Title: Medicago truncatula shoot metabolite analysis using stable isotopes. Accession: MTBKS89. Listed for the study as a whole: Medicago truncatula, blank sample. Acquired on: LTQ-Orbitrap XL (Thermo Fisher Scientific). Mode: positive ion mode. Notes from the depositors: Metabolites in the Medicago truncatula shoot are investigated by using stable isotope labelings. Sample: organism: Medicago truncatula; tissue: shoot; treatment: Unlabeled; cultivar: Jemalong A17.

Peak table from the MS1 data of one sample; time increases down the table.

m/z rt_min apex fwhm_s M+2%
288.203 10.25 1.7e5 5 -
107.070 10.25 1.6e5 9 -
339.093 10.25 1.6e5 7 -
358.171 10.25 1.6e5 7 -
104.053 10.25 1.6e5 5 -
361.075 10.25 1.5e5 7 -
295.103 10.25 1.5e5 7 -
313.113 10.25 1.4e5 7 -
299.134 10.25 1.2e5 8 -
188.092 10.25 1.2e5 7 -
137.065 10.27 2.4e5 7 -
330.073 10.27 1.6e5 5 -
231.207 10.27 1.5e5 11 -
263.088 10.30 3.8e5 26 -
254.124 10.33 6.9e5 11 -
282.155 10.33 5.7e5 20 -
152.057 10.33 4.4e5 9 4
259.079 10.33 4.0e5 9 -
237.097 10.33 3.6e5 11 -
175.108 10.33 1.4e5 9 -
135.065 10.33 1.2e5 11 -
344.134 10.43 1.4e5 8 -
238.075 10.46 5.4e5 8 -
321.116 10.53 4.3e5 10 -
299.134 10.53 3.2e5 10 -
344.192 10.53 2.6e5 10 -
137.081 10.53 1.3e5 10 -
210.061 10.56 3.6e5 20 -
124.039 10.56 1.9e5 13 -
353.156 10.74 1.4e5 10 -
193.035 10.77 3.4e5 16 -
664.117 10.77 3.2e5 9 -
286.150 10.80 3.6e5 22 -
230.990 10.80 1.4e5 18 -
269.123 10.80 1.3e5 24 -
238.092 10.80 1.2e5 13 -
133.061 10.83 6.1e5 10 -
291.105 10.83 3.0e5 30 -
439.077 10.83 1.5e5 18 -
130.050 10.89 5.1e5 10 -
283.114 10.93 5.6e5 12 -
133.061 10.93 5.5e5 16 -
222.061 10.93 3.1e5 12 -
266.087 10.93 2.0e5 10 -
288.069 10.93 2.0e5 12 -
311.145 10.93 1.2e5 12 -
501.150 10.97 1.5e5 24 -
439.179 11.00 2.9e5 20 -
228.076 11.00 2.8e5 20 -
153.547 11.00 2.5e5 43 -
145.050 11.00 2.4e5 18 -
247.058 11.00 1.3e5 30 -
332.123 11.00 1.3e5 20 -
130.050 11.03 6.6e5 16 -
144.542 11.03 2.0e5 34 -
338.145 11.03 1.3e5 16 -
207.134 11.06 3.5e5 14 -
184.058 11.06 2.6e5 12 -
163.060 11.10 4.7e5 67 -
282.120 11.13 1.4e5 10 -
246.145 11.17 1.4e5 10 -
145.050 11.20 2.5e5 37 -
322.107 11.20 1.6e5 33 -
239.113 11.24 8.1e5 18 -
261.095 11.24 7.0e5 18 -
284.171 11.24 7.0e5 16 -
346.125 11.24 1.6e5 12 -
277.069 11.24 1.2e5 18 -
312.129 11.27 7.9e5 14 2
205.085 11.30 2.1e5 14 -
314.145 11.30 1.6e5 15 -
256.130 11.34 2.5e5 14 -
499.178 11.34 2.1e5 11 -
227.064 11.37 7.0e5 13 -
409.157 11.37 1.3e5 11 -
205.079 11.40 1.6e5 7 -
217.130 11.55 1.4e5 19 -
256.139 11.65 5.6e5 18 -
133.061 11.78 5.2e5 110 -
263.088 11.82 2.8e5 23 -
145.050 11.82 1.7e5 15 -
352.340 11.86 1.8e5 341 -
195.088 11.96 6.1e5 72 -
153.547 12.11 3.5e5 29 -
144.542 12.11 2.6e5 17 -
501.150 12.17 5.4e5 18 3
293.055 12.17 5.2e5 26 -
518.140 12.17 2.0e5 18 -
299.072 12.17 1.4e5 23 -
247.058 12.21 3.0e5 20 -
145.050 12.24 8.3e5 14 -
326.145 12.24 6.5e5 5 -
540.218 12.24 3.6e5 6 -
470.109 12.24 2.9e5 16 -
263.088 12.24 2.7e5 8 -
308.082 12.24 2.7e5 5 -
331.100 12.24 1.9e5 5 -
371.155 12.24 1.9e5 8 -
367.135 12.24 1.8e5 9 -
256.139 12.24 1.7e5 8 -
127.039 12.24 1.5e5 30 -
441.155 12.24 1.5e5 16 -
210.061 12.24 1.5e5 8 -
461.162 12.24 1.4e5 16 -
158.118 12.24 1.4e5 8 -
239.113 12.24 1.4e5 8 -
417.197 12.24 1.3e5 8 -
269.124 12.27 5.3e5 5 -
650.215 12.27 1.8e5 13 -
107.070 12.27 1.4e5 9 -
194.085 12.30 1.9e5 7 -
219.134 12.33 3.9e5 8 -
784.273 12.33 2.9e5 15 6
193.132 12.33 2.2e5 9 -
767.247 12.33 1.9e5 9 -
298.150 12.33 1.6e5 11 -
449.225 12.33 1.5e5 8 -
303.105 12.33 1.3e5 9 -
283.139 12.37 3.0e5 13 -
249.108 12.37 2.9e5 10 -
173.140 12.37 2.8e5 8 -
260.197 12.37 2.7e5 8 -
132.102 12.37 2.6e5 6 -
305.121 12.37 2.0e5 17 -
328.125 12.37 1.9e5 13 -
328.197 12.37 1.5e5 13 -
416.141 12.37 1.5e5 8 -
121.086 12.37 1.4e5 11 -
346.055 12.40 2.0e5 10 -
300.166 12.40 2.0e5 17 -
627.176 12.43 8.3e5 9 9
782.257 12.43 2.5e5 13 -
388.182 12.46 5.8e5 8 -
315.089 12.46 1.7e5 9 -
393.137 12.46 1.6e5 8 -
189.124 12.46 1.6e5 8 -
388.136 12.49 3.8e5 10 -
166.073 12.49 3.5e5 8 -
175.087 12.49 1.8e5 10 -
354.176 12.49 1.6e5 10 -
260.161 12.49 1.4e5 10 -
317.085 12.52 7.2e5 10 -
340.161 12.52 6.9e5 10 -
295.103 12.52 5.2e5 10 -
245.077 12.52 3.3e5 10 -
176.056 12.52 2.2e5 19 -
113.035 12.52 2.2e5 10 -
208.064 12.52 1.7e5 11 -
515.188 12.52 1.6e5 8 -
187.542 12.52 1.5e5 10 -
611.180 12.52 1.4e5 8 -
606.225 12.52 1.3e5 8 -
426.198 12.56 6.0e5 10 -
190.071 12.59 1.6e5 10 -
269.161 12.59 1.6e5 12 -
132.099 12.59 1.4e5 11 -
296.171 12.65 3.6e5 10 -
180.063 12.65 2.2e5 10 -
273.095 12.65 1.7e5 10 -
268.139 12.65 1.7e5 15 -
140.071 12.65 1.3e5 10 -
193.132 12.69 2.8e5 10 -
195.088 12.72 5.6e5 11 -
346.055 12.72 2.3e5 9 -
336.228 12.72 1.3e5 9 -
314.145 12.72 1.2e5 9 -
315.089 12.75 2.2e5 7 -
260.161 12.75 1.7e5 9 -
320.134 12.78 2.7e5 9 -
342.116 12.78 1.8e5 7 -
188.056 12.81 5.7e5 11 -
388.136 12.81 4.4e5 7 -
247.129 12.81 1.7e5 9 -
210.038 12.81 1.5e5 11 -
233.113 12.81 1.2e5 11 -
165.055 12.87 2.7e5 7 -
233.150 12.87 2.6e5 9 -
284.171 12.87 2.3e5 9 -
262.038 12.87 1.4e5 13 -
361.140 12.87 1.4e5 9 -
388.182 12.87 1.2e5 9 -
492.172 12.90 5.2e5 9 -
288.203 12.90 1.4e5 9 12
532.188 12.93 1.8e5 18 -
301.103 12.93 1.3e5 7 -
215.066 13.02 5.0e5 11 -
260.124 13.02 3.2e5 24 -
346.161 13.02 3.2e5 7 -
232.093 13.02 1.7e5 11 -
237.048 13.02 1.5e5 11 -
195.088 13.05 5.9e5 33 -
176.092 13.08 4.2e5 9 -
391.285 13.08 4.1e5 2209 -
221.150 13.08 1.7e5 9 -
275.077 13.14 6.6e5 8 -
138.092 13.14 5.6e5 9 -
638.215 13.14 3.6e5 8 -
121.065 13.14 3.5e5 9 -
643.170 13.14 2.4e5 8 -
349.045 13.14 2.1e5 11 -
349.054 13.14 1.9e5 9 -
300.166 13.14 1.9e5 13 -
448.182 13.14 1.7e5 8 -
262.038 13.14 1.7e5 10 -
175.026 13.14 1.6e5 10 -
659.135 13.14 1.4e5 8 -
283.139 13.14 1.4e5 13 -
664.230 13.17 3.2e5 35 -
237.087 13.27 2.1e5 10 -
666.246 13.31 6.6e5 10 6
451.193 13.31 1.7e5 14 -
166.555 13.31 1.7e5 15 -
649.220 13.34 2.4e5 10 -
671.202 13.34 2.0e5 10 -
388.182 13.34 1.9e5 8 -
641.191 13.38 5.4e5 10 8
203.139 13.38 1.9e5 8 -
337.081 13.38 1.4e5 15 -
322.097 13.38 1.2e5 10 -
217.107 13.41 3.6e5 11 -
239.103 13.41 1.7e5 8 -
261.145 13.41 1.5e5 11 -
267.098 13.45 2.5e5 9 -
284.099 13.52 6.7e5 9 -
189.124 13.52 1.3e5 11 -
152.057 13.52 1.2e5 9 -
190.071 13.52 1.2e5 13 -
258.145 13.59 2.3e5 11 -
284.134 13.63 4.7e5 13 -
296.171 13.63 4.1e5 29 -
289.090 13.63 1.9e5 13 -
267.108 13.63 1.4e5 13 -
168.088 13.66 5.1e5 9 -
268.139 13.66 3.6e5 25 -
273.095 13.66 2.6e5 27 -
327.123 13.66 1.4e5 15 -
261.145 13.70 4.4e5 10 -
423.144 13.70 1.2e5 13 -
240.135 13.73 3.1e5 10 -
160.108 13.73 2.4e5 10 -
216.087 13.73 1.3e5 10 -
237.087 13.77 4.6e5 10 -
203.139 13.77 4.6e5 10 -
175.087 13.80 1.5e5 9 -
199.108 13.83 1.4e5 12 -
195.088 13.86 7.2e5 33 -
189.124 13.86 4.4e5 10 -
175.119 13.86 3.6e5 8 -
232.980 13.86 3.1e5 19 -
186.957 13.86 2.4e5 8 -
131.129 13.86 1.5e5 14 -
132.004 13.86 1.4e5 88 -
287.110 13.89 2.8e5 16 -
272.124 13.89 2.4e5 16 -
229.107 13.89 1.6e5 14 -
196.155 13.89 1.5e5 25 -
798.289 13.93 4.4e5 12 8
366.170 13.93 3.6e5 10 -
402.198 13.93 3.1e5 10 -
781.262 13.93 2.5e5 12 9
803.244 13.93 1.8e5 12 -
372.151 13.93 1.2e5 16 -
307.123 13.96 1.6e5 12 -
348.129 14.00 3.4e5 13 -
320.109 14.00 2.7e5 13 -
538.128 14.00 1.7e5 11 -
361.140 14.00 1.7e5 11 -
314.145 14.00 1.4e5 11 -
311.128 14.00 1.4e5 11 -
181.074 14.00 1.3e5 11 -
125.986 14.07 3.2e5 117 -
167.013 14.07 3.1e5 100 -
298.150 14.07 2.5e5 9 -
470.031 14.15 1.3e5 11 -
284.171 14.18 6.6e5 10 -
310.186 14.18 4.2e5 11 -
151.549 14.18 3.0e5 6 -
264.105 14.18 1.4e5 6 -
287.111 14.22 3.7e5 10 -
375.160 14.22 2.5e5 8 -
105.091 14.22 2.1e5 10 -
322.035 14.22 1.2e5 14 -
467.211 14.25 7.4e5 10 -
529.181 14.25 6.2e5 10 3
575.258 14.25 4.8e5 8 -
160.555 14.25 4.4e5 14 -
268.176 14.25 4.1e5 10 -
498.140 14.25 3.6e5 10 -
172.063 14.25 2.6e5 12 -
546.172 14.25 2.6e5 10 -
469.187 14.25 2.3e5 10 -
489.193 14.25 1.7e5 10 -
462.255 14.25 1.4e5 8 -
313.088 14.25 1.2e5 14 -
361.133 14.25 1.2e5 8 -
163.060 14.28 7.4e5 12 -
145.050 14.28 3.7e5 14 -
285.083 14.28 3.1e5 10 -
237.087 14.28 2.0e5 12 -
307.070 14.32 5.5e5 14 -
364.123 14.35 3.2e5 10 -
261.156 14.35 1.6e5 10 -
180.088 14.35 1.2e5 8 -
215.139 14.39 1.4e5 23 -
458.160 14.42 4.8e5 10 -
133.061 14.42 4.4e5 21 -
153.041 14.46 2.8e5 6 -
305.121 14.49 4.3e5 10 -
300.166 14.49 3.5e5 10 -
300.108 14.49 3.3e5 15 -
158.081 14.49 3.3e5 10 -
320.134 14.49 2.7e5 10 -
438.144 14.49 2.3e5 8 -
372.129 14.49 2.2e5 10 -
383.132 14.49 1.9e5 10 -
138.055 14.49 1.2e5 17 -
269.088 14.52 4.9e5 10 -
217.155 14.52 3.1e5 10 -
211.072 14.52 2.0e5 13 -
342.116 14.52 1.9e5 10 -
291.070 14.52 1.8e5 10 -
314.146 14.52 1.7e5 10 -
360.133 14.52 1.2e5 10 -
267.144 14.60 1.6e5 11 -
325.113 14.60 1.4e5 13 -
286.140 14.63 4.6e5 13 -
372.151 14.63 2.0e5 11 -
331.198 14.63 1.4e5 13 -
347.095 14.63 1.3e5 11 -
261.091 14.67 3.7e5 11 -
335.145 14.67 2.2e5 11 -
354.176 14.67 1.7e5 11 -
318.119 14.67 1.3e5 11 -
458.160 14.71 2.9e5 11 -
328.161 14.71 2.6e5 11 -
371.145 14.71 1.3e5 11 -
308.134 14.74 2.7e5 9 -
336.166 14.74 1.3e5 9 -
369.140 14.78 1.8e5 13 -
319.137 14.82 3.6e5 11 -
297.109 14.82 2.1e5 9 -
312.129 14.85 6.6e5 11 -
133.061 14.85 3.9e5 11 -
342.213 14.85 3.4e5 11 -
297.155 14.85 2.7e5 11 -
317.085 14.85 1.8e5 11 -
340.161 14.85 1.5e5 11 -
249.061 14.85 1.2e5 11 -
253.129 14.89 7.8e5 9 -
342.140 14.89 7.7e5 11 -
275.110 14.89 4.6e5 9 -
270.155 14.89 4.0e5 11 4
144.048 14.89 2.8e5 9 -
347.095 14.89 2.6e5 11 -
307.103 14.89 2.0e5 11 -
370.171 14.89 1.9e5 11 -
289.092 14.89 1.2e5 13 -
320.109 14.92 2.9e5 11 -
325.113 14.92 2.0e5 11 -
325.150 14.92 1.8e5 11 -
163.097 14.92 1.3e5 11 -
322.114 14.96 7.4e5 11 -
245.096 14.96 3.3e5 9 -
372.187 14.96 2.0e5 9 -
327.069 14.96 1.8e5 11 -
350.145 14.96 1.2e5 11 -
696.199 15.00 1.3e5 11 -
190.108 15.00 1.2e5 11 -
386.166 15.03 2.8e5 11 -
317.182 15.03 1.3e5 11 -
452.177 15.07 6.3e5 9 -
313.090 15.07 5.6e5 9 -
336.166 15.07 3.7e5 11 -
361.140 15.07 2.1e5 9 -
273.097 15.07 1.6e5 9 -
181.074 15.07 1.5e5 9 -
111.044 15.07 1.3e5 11 -
457.132 15.07 1.3e5 11 -
255.087 15.07 1.2e5 11 -
125.986 15.14 3.0e5 118 -
305.077 15.14 2.1e5 11 -
269.125 15.14 1.4e5 11 -
166.086 15.18 4.6e5 31 -
167.013 15.25 3.8e5 118 -
237.087 15.25 2.8e5 10 -
588.217 15.25 1.6e5 10 -
348.148 15.25 1.2e5 9 -
120.081 15.29 4.7e5 8 -
133.061 15.29 4.2e5 81 -
121.084 15.32 1.4e5 8 -
314.181 15.32 1.2e5 10 -
319.137 15.35 6.0e5 13 -
289.092 15.35 3.3e5 9 -
456.187 15.35 2.2e5 8 -
311.074 15.35 2.1e5 9 -
470.188 15.35 1.4e5 10 -
534.192 15.39 5.1e5 9 -
416.213 15.39 3.9e5 9 -
421.169 15.39 3.7e5 9 -
462.234 15.39 3.4e5 9 -
